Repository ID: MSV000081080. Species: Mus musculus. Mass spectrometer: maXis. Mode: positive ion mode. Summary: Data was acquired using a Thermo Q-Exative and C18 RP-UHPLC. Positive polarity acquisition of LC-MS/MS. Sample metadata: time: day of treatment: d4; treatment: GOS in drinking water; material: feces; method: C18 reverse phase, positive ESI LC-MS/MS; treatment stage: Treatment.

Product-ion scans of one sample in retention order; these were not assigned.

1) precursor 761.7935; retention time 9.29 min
over 20%	757.9805; 758.4819; 758.9811; 761.7944
up to 20%	99.0749; 133.0777; 477.2701; 711.4178; 715.0784; 728.4589; 757.4825; 758.1614; 758.4077; 759.1016; 759.4814; 759.9890; 760.0991

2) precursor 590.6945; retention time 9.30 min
over 20%	590.6929
up to 20%	117.0836; 157.0947; 175.1237; 373.2070; 377.1963; 380.2260; 389.2365; 395.2123; 409.2500; 430.2647; 445.2554; 447.2694; 449.2482; 505.3106; 588.1003; 588.3385; 588.5992

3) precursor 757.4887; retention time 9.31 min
over 20%	757.4894
up to 20%	89.0550; 117.0857; 157.1170; 175.1286; 186.1179; 233.1638; 313.1848; 389.2335; 447.2722; 505.3128; 563.3532; 564.3585; 621.3937; 679.4296; 732.4534; 737.4738; 755.0893

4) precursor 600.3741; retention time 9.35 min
over 20%	600.3735
up to 20%	186.1005; 303.1297; 361.1778; 366.2227; 371.2219; 389.2387; 395.7341; 403.2414; 419.2099; 432.2542; 505.3182; 511.2920; 574.6226; 580.7059; 581.0253; 597.6971; 598.8718

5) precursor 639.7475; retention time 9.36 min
over 20%	639.7457
up to 20%	99.0768; 117.0883; 197.1150; 305.1510; 371.2303; 375.2297; 389.2437; 433.2725; 447.2845; 465.2578; 505.3232; 523.3038; 563.3630; 621.4047; 636.4029; 637.0557; 637.7408

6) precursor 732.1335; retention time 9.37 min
over 20%	732.1348
up to 20%	99.0776; 115.0696; 117.0884; 133.0838; 157.1212; 175.1277; 419.2542; 440.2527; 446.2804; 513.3069; 571.3406; 625.3659; 667.4132; 678.4277; 729.4520; 730.4596; 730.5078

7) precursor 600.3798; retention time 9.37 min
over 20%	600.3805
up to 20%	87.0414; 117.0889; 175.1310; 177.1086; 349.1821; 375.1873; 389.2449; 390.2444; 395.7385; 419.2175; 429.2754; 465.2586; 482.2934; 482.7917; 496.8051; 505.3290; 581.0425

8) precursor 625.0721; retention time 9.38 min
over 20%	622.0192; 625.0693
up to 20%	108.0827; 115.0714; 117.0878; 157.1196; 175.1273; 313.1908; 371.2362; 373.2210; 389.2417; 415.9608; 419.2552; 447.2817; 539.9940; 622.3646; 623.0223; 623.3697

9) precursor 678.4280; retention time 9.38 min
over 20%	678.4316
up to 20%	103.0358; 197.1121; 221.1313; 389.2435; 408.2373; 447.2847; 455.2583; 505.3204; 563.3254; 637.3757; 654.0822; 654.4280; 654.7535; 657.9232; 658.7504; 659.0944; 660.4241

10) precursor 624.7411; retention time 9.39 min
over 20%	622.0219; 624.7391
up to 20%	117.0904; 175.1321; 177.1103; 305.1528; 313.1956; 389.2458; 447.2854; 468.2997; 479.2786; 490.8020; 491.2870; 491.3120; 539.9996; 551.3325; 621.4101; 623.0267

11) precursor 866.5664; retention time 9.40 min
over 20%	866.5663
up to 20%	99.0783; 117.0883; 175.1294; 197.1116; 233.1715; 389.2422; 447.2796; 505.3250; 607.3604; 621.4114; 781.4797; 782.4908; 810.1785; 810.5257; 810.8473; 825.1863; 830.5508

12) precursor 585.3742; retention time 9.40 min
over 20%	585.3736
up to 20%	103.0383; 117.0911; 144.0745; 175.1297; 233.1779; 331.2024; 371.2282; 375.1951; 389.2441; 429.2819; 433.2355; 447.2875; 468.2974; 477.2657; 491.2871; 518.8129; 582.8908

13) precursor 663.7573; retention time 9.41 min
over 20%	663.7554
up to 20%	89.0579; 99.0796; 117.0889; 175.1291; 313.1954; 382.2175; 389.2473; 393.2033; 419.2242; 490.2901; 593.3527; 610.4044; 639.4131; 639.7483; 644.4289; 661.3824; 661.4318

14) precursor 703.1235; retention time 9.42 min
over 20%	703.1237
up to 20%	99.0781; 117.0900; 133.0838; 157.1200; 177.1087; 195.1178; 361.2131; 410.2643; 419.2580; 512.3123; 527.3052; 553.3036; 593.3807; 637.4106; 655.0864; 672.1727; 700.4290

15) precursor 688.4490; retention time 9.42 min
over 20%	688.4474
up to 20%	117.0875; 133.0827; 177.1100; 361.2137; 380.2357; 405.2461; 419.2572; 435.2437; 447.2695; 507.3069; 519.3293; 653.4073; 668.0980; 669.1081; 685.4275; 685.7541; 686.0898

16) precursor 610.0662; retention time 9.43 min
over 20%	610.0653
up to 20%	115.0722; 117.0911; 133.0855; 175.1317; 233.1732; 275.1455; 319.1699; 377.2164; 380.2341; 381.2330; 410.2359; 447.2835; 493.2923; 503.3055; 505.3281; 563.3646; 608.0692

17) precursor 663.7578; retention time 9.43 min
over 20%	663.7581
up to 20%	117.0921; 175.1324; 388.2373; 389.2479; 403.2393; 410.7537; 432.2622; 548.3433; 563.3557; 610.3946; 639.4157; 639.7546; 640.0894; 660.9079; 661.1642; 661.4310; 661.6661

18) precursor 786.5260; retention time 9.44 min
over 20%	786.5261
up to 20%	115.0726; 117.0880; 133.0835; 175.1300; 233.1713; 331.2058; 389.2429; 447.2839; 505.3249; 535.3243; 563.3665; 621.4087; 679.4495; 737.4832; 766.1578; 766.4988; 766.8210

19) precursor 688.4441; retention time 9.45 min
over 20%	688.4433
up to 20%	117.0892; 133.0823; 343.2000; 352.2054; 405.2414; 421.2289; 433.2681; 447.2902; 461.2798; 505.3240; 519.3124; 548.3532; 621.4056; 640.0756; 683.4114; 685.7495; 686.0877

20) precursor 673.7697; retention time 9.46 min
over 20%	673.7687
up to 20%	103.0360; 117.0907; 175.1300; 177.1063; 233.1760; 347.1988; 389.2424; 439.2664; 446.2779; 454.2566; 475.2989; 477.2966; 493.2907; 621.3972; 670.7463; 671.0869; 671.9164

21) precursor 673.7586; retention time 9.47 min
over 20%	673.7576
up to 20%	87.0418; 89.0552; 115.0707; 117.0872; 144.0721; 175.1253; 375.2227; 389.2352; 405.2356; 410.2439; 425.2384; 432.2484; 446.2712; 637.3868; 671.0670; 671.9090; 672.1567

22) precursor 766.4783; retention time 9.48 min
over 20%	766.4786
up to 20%	99.0779; 108.0812; 115.0708; 117.0868; 157.1165; 175.1266; 233.1674; 367.2549; 389.2174; 425.2451; 433.2484; 447.2676; 483.2863; 541.3238; 712.4270; 717.7831; 718.1137

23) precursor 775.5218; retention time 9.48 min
over 20%	115.0701; 117.0865; 175.1270; 186.1168; 233.1665; 313.1907; 331.1979; 389.2375; 447.2773; 448.2802; 505.3196; 563.3564; 621.3961; 622.4042; 679.4366; 737.4734; 751.4705; 752.1405

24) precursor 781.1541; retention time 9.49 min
over 20%	505.3180; 781.1544
up to 20%	117.0863; 157.1165; 175.1270; 186.1177; 233.1670; 313.1908; 389.2380; 447.2753; 563.3591; 564.3632; 621.3979; 679.4362; 736.7944; 737.1325; 737.4745; 779.4941

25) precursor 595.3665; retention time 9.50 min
over 20%	595.3652
up to 20%	115.0706; 117.0836; 175.1232; 255.1421; 275.1315; 289.1472; 313.1744; 371.2172; 380.2276; 388.2286; 389.2311; 405.2221; 417.2355; 447.2709; 489.2809; 505.3086; 579.3459

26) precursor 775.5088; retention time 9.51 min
over 20%	115.0687; 117.0838; 175.1230; 186.1143; 233.1642; 313.1848; 331.1933; 389.2308; 445.2575; 447.2696; 448.2724; 505.3065; 563.3472; 564.3435; 621.3864; 679.4263; 737.4633; 751.4572

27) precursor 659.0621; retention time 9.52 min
over 20%	659.0605
up to 20%	103.0314; 117.0840; 133.0773; 157.1139; 175.1210; 177.0998; 361.1979; 363.1754; 373.2079; 389.2271; 396.2133; 447.2649; 454.2474; 505.3025; 512.2833; 563.3386; 656.0267

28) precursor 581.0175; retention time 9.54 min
over 20%	581.0168
up to 20%	117.0851; 175.1262; 285.1412; 361.2013; 380.1968; 389.2275; 400.2201; 405.2233; 433.2495; 438.2524; 447.2639; 448.2642; 453.2560; 477.2697; 505.2937; 563.3443; 579.3116

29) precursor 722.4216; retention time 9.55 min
over 20%	722.4222
up to 20%	117.0816; 133.0746; 157.1089; 233.1573; 425.2255; 432.2370; 476.2610; 479.2481; 667.3712; 673.7253; 674.0604; 702.7376; 719.4058; 719.6803; 720.0756; 720.1486; 720.3969

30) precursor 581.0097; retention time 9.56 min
over 20%	581.0085
up to 20%	117.0813; 131.0789; 175.1180; 186.1059; 313.1684; 331.1792; 389.2224; 423.2404; 424.7477; 429.2440; 447.2484; 453.2498; 505.2927; 525.3208; 569.8280; 578.6686; 579.3059

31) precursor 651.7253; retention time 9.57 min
over 20%	97.0591; 117.0808; 175.1191; 305.1310; 363.1677; 367.1919; 389.2220; 421.2079; 425.2292; 447.2568; 454.2438; 461.2587; 621.3657; 629.6958; 649.0401; 649.8660; 650.0306; 650.1175

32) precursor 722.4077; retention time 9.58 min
over 20%	722.4079
up to 20%	87.0334; 115.0620; 117.0809; 133.0717; 157.1076; 177.0952; 323.1621; 396.1962; 425.2154; 439.2306; 447.2420; 465.2220; 477.2603; 651.3585; 695.3910; 719.3902; 719.7175

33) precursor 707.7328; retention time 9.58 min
over 20%	707.7326
up to 20%	89.0508; 108.0745; 133.0723; 305.1272; 366.1929; 391.1847; 410.7205; 417.2230; 454.2353; 505.2795; 512.2740; 581.2888; 659.7094; 695.3837; 704.7101; 705.3783; 705.7192

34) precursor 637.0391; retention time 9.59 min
over 20%	117.0783; 133.0705; 319.1406; 331.1725; 374.1886; 375.1969; 377.1755; 389.2140; 403.2068; 432.2276; 447.2473; 461.2428; 490.2663; 493.2534; 505.2829; 519.2775; 551.2873; 635.0186

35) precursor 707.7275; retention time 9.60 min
over 20%	707.7267
up to 20%	89.0510; 103.0292; 115.0614; 117.0788; 133.0710; 177.0935; 377.1700; 388.2030; 417.2168; 419.2140; 446.2352; 447.2394; 651.3594; 653.3533; 667.3469; 704.7067; 705.0353

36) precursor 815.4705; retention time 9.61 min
over 20%	815.4731
up to 20%	115.0626; 117.0795; 215.1217; 313.1649; 389.2096; 447.2427; 448.2462; 503.2613; 505.2802; 563.3142; 564.3139; 621.3566; 679.3917; 737.4218; 738.4251; 760.7490; 761.3971

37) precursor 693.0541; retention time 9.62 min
over 20%	693.0532
up to 20%	117.0785; 151.0738; 157.1087; 175.1156; 177.0977; 319.1359; 395.2052; 432.2220; 447.2426; 449.2254; 595.3000; 644.3543; 644.6872; 690.0312; 690.3736; 690.9032; 691.3563

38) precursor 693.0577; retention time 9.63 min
over 20%	693.0585
up to 20%	117.0806; 133.0712; 157.1050; 175.1154; 177.0937; 255.1341; 313.1636; 377.1739; 425.2216; 431.2360; 463.2391; 477.2535; 490.2595; 651.3710; 690.3735; 690.7076; 691.0397

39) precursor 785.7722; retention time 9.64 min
over 20%	785.7729
up to 20%	115.0638; 133.0728; 144.0598; 233.1511; 454.2285; 477.2390; 479.2313; 512.2683; 534.2797; 636.3398; 669.3318; 725.3936; 731.4019; 731.7325; 736.7438; 738.7181; 782.7592

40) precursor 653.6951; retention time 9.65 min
over 20%	653.6932
up to 20%	115.0626; 157.1071; 233.1523; 313.1625; 380.2077; 389.2109; 417.2087; 432.2328; 446.2302; 447.2425; 505.2822; 617.3164; 629.3564; 629.6827; 630.0274; 634.3542; 652.0415

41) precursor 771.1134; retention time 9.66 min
over 20%	771.1148
up to 20%	117.0802; 133.0745; 166.0788; 175.1165; 191.1108; 363.1668; 410.2158; 417.2340; 432.2311; 483.2693; 533.8061; 683.3597; 717.0705; 722.4091; 722.7540; 739.4312; 768.0936

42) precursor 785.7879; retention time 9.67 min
over 20%	785.7888
up to 20%	144.0673; 197.1019; 338.1746; 433.2331; 446.2444; 455.2351; 526.7924; 583.2672; 593.3096; 651.3715; 693.0703; 736.7531; 737.4357; 741.4152; 741.7694; 771.4424; 783.1006

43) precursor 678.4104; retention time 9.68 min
over 20%	678.4101
up to 20%	115.0676; 117.0835; 351.1973; 375.2129; 389.2256; 417.2326; 425.2352; 433.2502; 447.2654; 477.2766; 505.3064; 621.3778; 629.7147; 675.3922; 675.6414; 675.7317; 675.8989

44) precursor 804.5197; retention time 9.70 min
over 20%	115.0677; 117.0831; 157.1136; 175.1205; 186.1128; 313.1782; 331.1870; 389.2282; 447.2649; 505.3021; 563.3409; 621.3801; 679.4229; 756.1126; 756.4506; 756.7851; 800.8142; 801.1442

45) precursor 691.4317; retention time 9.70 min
over 20%	117.0828; 175.1213; 177.0995; 331.1830; 349.1593; 389.2214; 407.2017; 447.2618; 505.2978; 563.3373; 621.3735; 622.3781; 639.3573; 679.4159; 687.7416; 688.0721; 688.4051; 688.7438

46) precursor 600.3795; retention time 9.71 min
over 20%	600.3793
up to 20%	117.0849; 157.1107; 303.1650; 365.2161; 389.2410; 419.2451; 424.7603; 429.2640; 447.2746; 453.2814; 477.2878; 482.2931; 505.3135; 563.3526; 583.8586; 584.3496; 598.8738

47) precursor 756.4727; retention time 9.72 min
over 20%	756.4723
up to 20%	117.0850; 157.1153; 175.1290; 330.1894; 366.2126; 410.2448; 447.2696; 454.2731; 463.2738; 477.2809; 521.3156; 534.3212; 535.3232; 702.4291; 751.5723; 753.7804; 754.4489

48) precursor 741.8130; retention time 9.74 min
over 20%	741.8137
up to 20%	99.0770; 117.0876; 133.0861; 403.2386; 417.2558; 419.2546; 432.2609; 433.2708; 439.2765; 463.2802; 491.3040; 533.3300; 609.3740; 687.4289; 693.1132; 695.4399; 739.4576

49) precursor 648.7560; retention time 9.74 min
over 20%	648.7549
up to 20%	108.0823; 117.0882; 157.1198; 186.1213; 331.1990; 351.2207; 377.2077; 381.2320; 409.2549; 447.2836; 449.2640; 497.3147; 505.3245; 563.3629; 593.3740; 621.4136; 637.4045

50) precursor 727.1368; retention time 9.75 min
over 20%	727.1384
up to 20%	117.0893; 151.0825; 175.1303; 177.1109; 347.1926; 391.2273; 410.2464; 424.7622; 463.2824; 507.3051; 551.3350; 579.3583; 584.3617; 623.3884; 678.1100; 678.7681; 724.4464

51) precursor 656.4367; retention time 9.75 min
over 20%	117.0882; 157.1189; 175.1304; 331.2026; 374.2231; 377.2086; 389.2448; 403.2450; 409.2625; 432.2603; 432.7639; 435.2473; 447.2819; 461.2827; 490.2988; 505.3239; 653.4090; 653.6660

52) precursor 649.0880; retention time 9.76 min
over 20%	649.0875
up to 20%	117.0883; 175.1299; 233.1699; 333.1831; 389.2415; 391.2260; 409.2481; 410.2438; 429.2723; 433.2659; 435.2439; 438.2707; 439.2672; 447.2819; 505.3258; 563.3631; 621.4088

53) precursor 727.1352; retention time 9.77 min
over 20%	727.1345
up to 20%	117.0892; 133.0806; 157.1182; 175.1304; 177.1089; 381.2327; 396.2348; 439.2633; 475.2929; 477.2957; 678.4371; 678.7737; 695.4327; 723.4575; 724.4366; 724.7794; 725.4485

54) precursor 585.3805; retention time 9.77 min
over 20%	585.3801
up to 20%	87.0429; 117.0907; 313.1925; 351.2190; 373.2245; 375.2338; 389.2435; 402.2444; 431.2668; 433.2668; 447.2958; 491.3127; 549.3502; 563.3683; 575.1360; 583.8589; 583.8681

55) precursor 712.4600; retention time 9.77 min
over 20%	712.4585
up to 20%	133.0824; 388.2291; 403.2377; 410.2432; 417.2540; 419.2448; 461.2767; 497.3086; 565.3412; 579.3602; 663.4318; 663.7554; 664.0997; 695.4441; 709.4441; 709.7775; 710.0985

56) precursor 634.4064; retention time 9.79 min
over 20%	634.4053
up to 20%	108.0807; 115.0713; 117.0875; 157.1171; 175.1261; 233.1671; 351.2097; 389.2367; 405.2339; 447.2786; 505.3155; 549.3436; 621.4026; 631.3962; 631.6408; 631.8855; 632.1375

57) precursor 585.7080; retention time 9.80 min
over 20%	585.7078
up to 20%	175.1285; 313.1869; 389.2338; 402.2448; 433.2596; 447.2809; 460.2768; 460.7831; 489.8027; 491.3016; 505.3178; 509.8242; 518.3338; 549.3481; 563.3602; 564.3694; 584.1172

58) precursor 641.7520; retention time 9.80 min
over 20%	108.0820; 117.0872; 175.1272; 255.1500; 313.1880; 333.1775; 380.2336; 381.2199; 389.2390; 391.2193; 410.2425; 439.2640; 439.7671; 447.2765; 449.2593; 467.2976; 468.2829; 505.3176

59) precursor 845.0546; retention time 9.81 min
over 20%	845.0564
up to 20%	117.0881; 175.1281; 233.1713; 389.2386; 447.2770; 505.3188; 506.3188; 563.3567; 621.3970; 679.4393; 737.4821; 790.1640; 790.4991; 790.8290; 841.8969; 842.2268; 843.5458

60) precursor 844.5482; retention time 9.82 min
over 20%	844.5474
up to 20%	117.0860; 157.1155; 175.1270; 389.2366; 429.2652; 447.2756; 505.3162; 563.3517; 621.3969; 679.4313; 737.4731; 790.1563; 790.4918; 790.8187; 791.1565; 841.8772; 842.1999

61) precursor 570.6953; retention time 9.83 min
over 20%	570.6949
up to 20%	117.0851; 175.1276; 255.1438; 342.2046; 351.2065; 371.2234; 380.7319; 389.2356; 409.2485; 447.2744; 467.2978; 487.3010; 503.2970; 505.3208; 506.3201; 563.3527; 564.3519

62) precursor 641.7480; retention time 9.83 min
over 20%	115.0711; 117.0860; 313.1843; 333.1735; 380.2272; 381.2180; 389.2348; 391.2123; 410.2349; 438.2707; 439.2599; 447.2752; 468.2778; 497.3015; 505.3125; 563.3538; 619.3932; 619.7275

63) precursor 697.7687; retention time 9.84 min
over 20%	697.7681
up to 20%	117.0847; 133.0804; 175.1258; 233.1638; 305.1418; 317.1772; 417.2441; 431.2450; 447.2711; 449.2462; 454.7669; 505.3116; 521.3111; 535.3199; 563.3529; 643.3993; 649.0712

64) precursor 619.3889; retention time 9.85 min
over 20%	619.3876
up to 20%	99.0749; 108.0807; 115.0695; 117.0845; 157.1174; 361.2004; 389.2348; 395.2286; 424.2532; 447.2729; 448.2750; 453.2700; 477.2810; 477.9700; 505.3086; 539.9783; 563.3500

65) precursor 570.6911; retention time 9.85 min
over 20%	570.6915
up to 20%	97.0591; 115.0689; 184.8826; 233.1651; 313.1862; 371.2214; 380.2300; 389.2390; 409.2513; 430.2626; 438.2608; 447.2709; 496.3051; 503.2971; 505.3067; 516.3290; 563.3506

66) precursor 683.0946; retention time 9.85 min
over 20%	683.0928
up to 20%	117.0881; 175.1256; 417.7516; 419.2426; 432.2484; 438.2599; 447.2725; 461.2575; 551.3144; 593.3499; 621.3857; 634.3890; 634.7316; 635.0570; 637.3784; 651.4026; 679.4097

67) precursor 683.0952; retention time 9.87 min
over 20%	683.0941
up to 20%	115.0716; 117.0847; 157.1167; 175.1253; 361.2000; 389.2323; 395.2299; 402.2317; 417.2433; 419.2420; 421.2211; 447.2755; 593.3605; 607.3751; 621.3906; 634.7322; 681.4196

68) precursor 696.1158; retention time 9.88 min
over 20%	117.0855; 175.1252; 233.1617; 338.1829; 389.2333; 425.2435; 433.2611; 447.2742; 454.2587; 505.3129; 563.3501; 621.3895; 653.3810; 679.4291; 692.4248; 692.7599; 693.0917; 693.4213

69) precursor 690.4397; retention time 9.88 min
over 20%	117.0860; 133.0816; 175.1248; 313.1843; 396.2220; 421.2255; 425.2453; 438.2708; 447.2711; 454.2643; 483.2778; 483.7899; 512.3009; 541.3178; 563.3490; 634.4019; 668.4181; 688.0868

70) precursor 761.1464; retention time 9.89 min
over 20%	761.1472
up to 20%	99.0759; 117.0881; 133.0808; 177.1056; 419.2390; 440.2478; 454.2664; 490.7921; 504.3156; 706.7740; 712.1061; 712.4498; 712.7827; 713.1211; 753.4717; 757.4798; 758.7986

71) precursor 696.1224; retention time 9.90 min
over 20%	117.0862; 175.1274; 177.1056; 331.1967; 367.2124; 389.2350; 409.2531; 447.2760; 454.2663; 505.3174; 512.3077; 563.3574; 621.3954; 679.4426; 692.4329; 692.7637; 693.0988; 693.4312

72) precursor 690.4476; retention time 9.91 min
over 20%	117.0868; 305.1445; 331.1950; 338.1868; 367.2072; 389.2386; 396.2258; 409.2534; 421.2339; 425.2455; 447.2770; 454.2653; 512.3062; 541.3273; 668.0875; 668.4211; 668.7574; 688.4152

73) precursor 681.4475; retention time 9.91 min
over 20%	117.0871; 389.2386; 432.2568; 435.2421; 447.2786; 461.2726; 490.2952; 490.7981; 505.3188; 519.3106; 563.3549; 621.3988; 667.4004; 677.7596; 678.0897; 678.4279; 679.1581; 679.4343

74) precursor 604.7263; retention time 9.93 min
over 20%	604.7256
up to 20%	117.0883; 186.1229; 313.1925; 331.2038; 344.2124; 373.2285; 380.2346; 389.2425; 419.2570; 438.7766; 447.2797; 460.2884; 489.3086; 491.3017; 505.3218; 549.3478; 563.3635
